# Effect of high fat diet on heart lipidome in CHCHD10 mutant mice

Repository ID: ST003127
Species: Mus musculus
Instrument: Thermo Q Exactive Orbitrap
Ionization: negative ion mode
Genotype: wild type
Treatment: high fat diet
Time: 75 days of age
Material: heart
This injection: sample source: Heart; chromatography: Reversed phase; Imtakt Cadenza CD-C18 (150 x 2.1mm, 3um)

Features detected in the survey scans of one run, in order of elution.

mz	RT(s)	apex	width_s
295.2281	314	1.5e5	12
592.2667	315	3.0e5	8
656.3193	315	1.9e5	8
605.3221	315	1.3e5	8
622.2560	315	9.2e4	8
660.2541	315	8.5e4	8
640.3025	315	8.4e4	8
528.3104	315	6.8e4	8
644.2379	315	6.4e4	8
654.2370	315	5.5e4	8
578.3024	315	5.4e4	8
724.3074	315	5.1e4	8
608.2404	315	4.9e4	8
451.2474	315	4.4e4	11
582.2374	315	4.3e4	7
1067.6120	315	3.9e4	5
624.2032	315	3.6e4	5
640.3271	316	1.2e5	7
609.2575	316	1.0e5	10
323.1901	316	9.2e4	7
389.2164	316	4.5e4	20
293.1790	317	2.4e5	8
554.3316	317	1.3e5	12
611.3144	318	1.5e5	10
538.3157	318	1.3e5	13
622.3196	318	3.9e4	12
449.2314	318	3.6e4	11
565.2729	320	2.3e5	10
241.1812	321	1.6e5	8
279.2332	321	4.3e4	10
632.3190	322	3.6e5	8
616.3030	322	1.5e5	8
504.3103	322	1.2e5	8
554.3028	322	1.0e5	8
684.2900	322	6.1e4	10
475.2894	322	5.9e4	39
694.2896	322	5.6e4	8
648.2929	322	4.9e4	8
762.2769	322	3.7e4	6
710.2611	322	3.3e4	6
581.3217	323	2.3e5	8
700.3064	323	1.0e5	7
649.3114	323	4.8e4	8
622.2902	323	4.4e4	6
291.1607	323	4.2e4	17
1043.6132	323	3.4e4	8
614.3473	324	3.5e5	7
557.2882	324	4.8e4	7
568.2664	327	1.6e5	8
585.2577	327	6.5e4	7
598.2565	327	3.7e4	6
620.2619	328	1.1e5	7
616.3269	328	8.9e4	6
450.2633	328	4.8e4	7
637.2539	328	4.6e4	7
636.2553	328	4.3e4	7
922.3576	328	4.0e4	11
367.2164	329	8.0e4	7
650.2516	329	3.6e4	7
512.3598	330	2.0e5	8
323.2596	330	1.9e5	10
580.3478	330	4.0e4	8
637.3305	332	2.8e5	10
267.1970	332	2.2e5	8
653.3028	332	1.4e5	7
591.2885	333	3.5e5	10
948.3732	333	1.2e5	12
378.2419	333	3.5e4	11
632.3192	334	3.7e5	8
581.3218	334	2.2e5	8
571.2896	334	1.9e5	7
554.3027	334	1.1e5	7
616.3032	334	1.1e5	8
700.3070	334	9.6e4	8
649.3115	334	5.5e4	8
648.2935	334	5.5e4	7
544.2665	334	5.2e4	8
684.2903	334	5.1e4	8
694.2900	334	4.7e4	8
319.2282	334	4.4e4	8
622.2905	334	3.4e4	8
526.2949	335	2.8e5	7
504.3103	335	1.5e5	7
249.9784	335	1.4e5	11
235.9263	335	1.1e5	8
390.8710	335	3.4e4	7
403.2317	336	6.2e4	26
496.2688	336	6.2e4	8
411.2428	336	5.4e4	7
293.2127	336	4.3e4	22
528.2739	338	4.1e5	7
526.3158	339	6.4e4	7
635.2763	339	5.7e4	8
596.2613	339	3.7e4	7
253.2177	339	3.7e4	8
424.1783	340	1.5e5	18
362.2377	341	2.8e5	7
590.3477	341	2.1e5	8
407.1880	341	1.6e5	18
597.3057	342	1.7e5	8
